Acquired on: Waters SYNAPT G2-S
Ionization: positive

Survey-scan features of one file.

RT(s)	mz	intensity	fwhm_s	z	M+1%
684	241.174	1.0e3	7	-	-
684	124.080	8.1e2	39	-	-
684	270.099	8.0e2	5	-	-
685	315.195	8.9e2	7	-	-
685	182.185	6.1e2	17	-	-
687	326.380	8.5e3	8	-	-
687	200.197	3.1e3	8	-	-
687	299.219	1.1e3	7	-	-
687	199.165	8.8e2	9	-	-
687	255.192	6.2e2	5	-	-
687	183.108	6.1e2	25	-	-
689	327.079	2.2e4	8	1	16
689	349.062	2.6e3	7	-	-
689	124.957	1.3e3	41	-	-
689	465.254	5.8e2	10	-	-
694	307.095	1.7e3	4	-	-
695	413.142	7.5e2	27	1	38
696	285.094	1.4e3	9	1	24
696	437.322	1.3e3	6	-	-
696	358.176	9.0e2	6	-	-
696	421.350	6.8e2	8	-	-
696	823.356	6.5e2	21	-	-
696	213.886	6.4e2	33	-	-
696	233.074	5.9e2	6	-	-
696	237.182	5.8e2	11	-	-
698	397.168	1.6e3	35	-	-
698	284.294	1.4e3	22	1	26
698	181.117	7.5e2	19	-	-
699	289.153	7.0e3	10	-	-
699	98.977	4.2e3	8	-	-
699	211.106	3.9e3	10	-	-
699	267.171	3.2e3	10	-	-
699	357.173	1.7e3	46	-	-
699	293.209	7.9e2	16	-	-
699	449.271	5.3e2	9	-	-
701	235.166	9.3e3	9	1	18
701	161.090	6.8e3	9	1	13
701	249.182	4.0e3	9	-	-
701	177.121	1.5e3	9	-	-
701	287.197	1.3e3	16	-	-
701	371.189	1.0e3	37	1	34
701	159.111	7.0e2	9	-	-
705	275.109	2.4e3	9	1	19
705	431.399	1.7e3	9	-	-
705	209.150	1.3e3	14	-	-
705	241.213	1.0e3	18	-	-
705	263.197	7.4e2	18	-	-
705	587.884	5.7e2	10	-	-
707	283.078	2.1e3	14	-	-
707	543.353	1.6e3	13	2	55
707	565.368	1.5e3	9	-	-
707	512.824	8.1e2	7	-	-
707	311.294	7.3e2	15	-	-
707	490.811	6.8e2	7	-	-
707	605.373	6.1e2	13	-	-
708	457.300	2.8e3	7	1	24
708	479.279	2.3e3	9	1	33
708	499.324	1.6e3	16	2	88
708	495.255	1.2e3	13	1	20
708	521.339	1.2e3	7	2	102
708	980.640	9.7e2	13	1	58
708	297.216	9.7e2	13	-	-
708	99.962	6.2e2	18	-	-
708	455.294	5.8e2	7	-	-
708	282.278	5.3e2	17	-	-
710	561.246	3.5e3	9	-	-
710	936.607	2.0e3	9	1	64
710	105.063	1.6e3	15	-	-
710	477.310	1.5e3	7	2	56
710	876.563	8.4e2	7	-	-
712	365.139	3.8e4	9	1	19
712	381.114	8.7e3	11	1	21
712	892.578	5.7e3	9	1	42
712	355.227	3.6e3	9	-	-
712	163.069	3.6e3	11	-	-
712	577.220	3.1e3	9	1	35
712	105.027	2.6e3	11	1	10
712	556.289	1.2e3	9	-	-
712	257.188	1.2e3	9	-	-
712	832.540	9.7e2	11	-	-
712	788.506	9.1e2	9	-	-
712	118.058	7.3e2	26	-	-
712	978.432	6.5e2	9	-	-
714	848.550	7.4e3	11	1	59
714	804.519	5.1e3	9	1	50
714	325.214	3.6e3	9	1	19
714	479.285	1.2e3	11	-	-
714	962.450	7.8e2	11	1	55
717	760.492	2.8e3	9	-	-
717	225.109	1.8e3	11	-	-
717	716.464	1.5e3	7	-	-
717	310.311	7.2e2	9	-	-
719	399.256	3.1e4	11	1	15
719	421.240	1.3e4	13	1	21
719	505.195	1.2e4	9	-	-
719	489.220	1.0e4	11	1	31
719	395.212	9.7e3	9	1	23
719	437.214	7.9e3	6	1	19
719	299.162	6.5e3	9	-	-
719	484.265	3.9e3	9	1	26
719	177.085	1.9e3	6	-	-
719	199.068	1.6e3	9	-	-
719	467.237	1.5e3	11	-	-
719	225.086	6.0e2	8	-	-
721	335.127	9.5e4	8	1	17
721	351.102	3.4e4	8	1	17
721	149.017	1.5e4	8	-	-
721	313.236	3.1e3	10	-	-
721	91.047	3.0e3	8	-	-
721	276.052	2.7e3	6	-	-
721	163.033	2.6e3	8	-	-
721	488.367	2.3e3	6	-	-
721	444.341	2.2e3	8	-	-
721	205.081	1.5e3	6	-	-
721	329.210	1.2e3	8	-	-
721	274.051	1.1e3	6	-	-
721	465.270	1.0e3	6	-	-
721	672.434	9.1e2	13	-	-
721	313.144	6.8e2	6	-	-
721	319.152	6.5e2	6	-	-
721	219.987	6.4e2	13	-	-
721	120.049	5.5e2	11	-	-
723	405.267	3.3e3	10	1	25
723	361.238	3.0e3	8	-	-
723	269.207	2.5e3	8	-	-
723	317.210	1.1e3	6	-	-
723	121.058	6.5e2	10	-	-
725	219.171	1.1e3	28	-	-
727	215.885	5.7e2	20	-	-
727	177.159	5.6e2	26	-	-
731	277.214	1.0e3	26	-	-
733	301.141	2.9e4	9	-	-
733	149.017	1.3e4	9	1	9
733	273.184	6.1e3	9	1	20
733	317.116	3.1e3	9	-	-
733	121.022	1.5e3	17	-	-
733	255.230	6.7e2	20	-	-
733	228.229	5.6e2	13	-	-
734	284.292	1.0e3	22	-	-
734	340.395	6.8e2	8	-	-
734	451.181	5.6e2	19	-	-
736	191.138	1.7e3	13	-	-
736	243.882	1.2e3	62	-	-
736	181.117	7.6e2	19	-	-
736	135.110	5.5e2	51	-	-
738	746.555	2.5e3	7	-	-
740	702.525	5.3e3	9	1	27
740	378.265	7.8e2	9	-	-
744	575.118	1.1e4	9	1	32
744	614.466	9.7e3	7	1	37
744	597.102	6.6e3	9	1	21
744	658.495	5.3e3	9	-	-
744	592.146	4.8e3	9	1	35
744	613.076	4.6e3	7	1	32
744	810.589	1.3e3	11	-	-
746	570.436	9.2e3	9	1	28
746	766.560	2.4e3	11	1	39
746	668.641	1.0e3	25	-	-
746	531.365	9.2e2	13	-	-
746	369.127	6.1e2	7	-	-
746	413.275	5.9e2	38	-	-
748	526.408	4.9e3	11	1	27
748	482.379	2.4e3	8	1	29
748	722.529	2.1e3	8	-	-
748	547.340	1.1e3	5	-	-
748	487.336	9.1e2	5	-	-
748	571.944	5.3e2	14	2	94
750	227.197	4.4e3	12	1	17
750	678.499	2.4e3	10	1	36
750	443.307	1.0e3	12	-	-
751	634.472	2.1e3	8	1	35
751	369.355	1.0e3	31	-	-
751	399.278	9.0e2	8	-	-
751	355.249	7.5e2	8	-	-
751	427.288	6.5e2	12	-	-
751	265.251	5.8e2	25	-	-
751	173.128	5.8e2	21	-	-
751	597.109	5.3e2	10	-	-
752	590.444	2.0e3	10	1	28
752	228.229	1.4e3	10	-	-
752	550.446	7.7e2	32	-	-
752	371.189	5.9e2	23	-	-
755	283.224	3.2e3	10	-	-
755	327.252	2.4e3	8	-	-
755	546.415	2.3e3	8	1	28
755	502.385	1.9e3	10	-	-
755	343.226	1.4e3	8	-	-
755	255.208	7.0e2	13	-	-
755	269.248	5.5e2	10	-	-
757	368.429	4.3e3	9	1	26
757	331.225	2.9e3	11	-	-
757	313.215	2.3e3	16	1	19
757	117.063	2.3e3	10	-	-
757	375.255	1.5e3	13	-	-
757	441.329	1.3e3	16	-	-
757	479.285	9.6e2	9	-	-
757	419.282	9.3e2	9	-	-
757	397.301	8.9e2	9	-	-
757	458.359	8.1e2	9	-	-
757	291.230	7.4e2	19	-	-
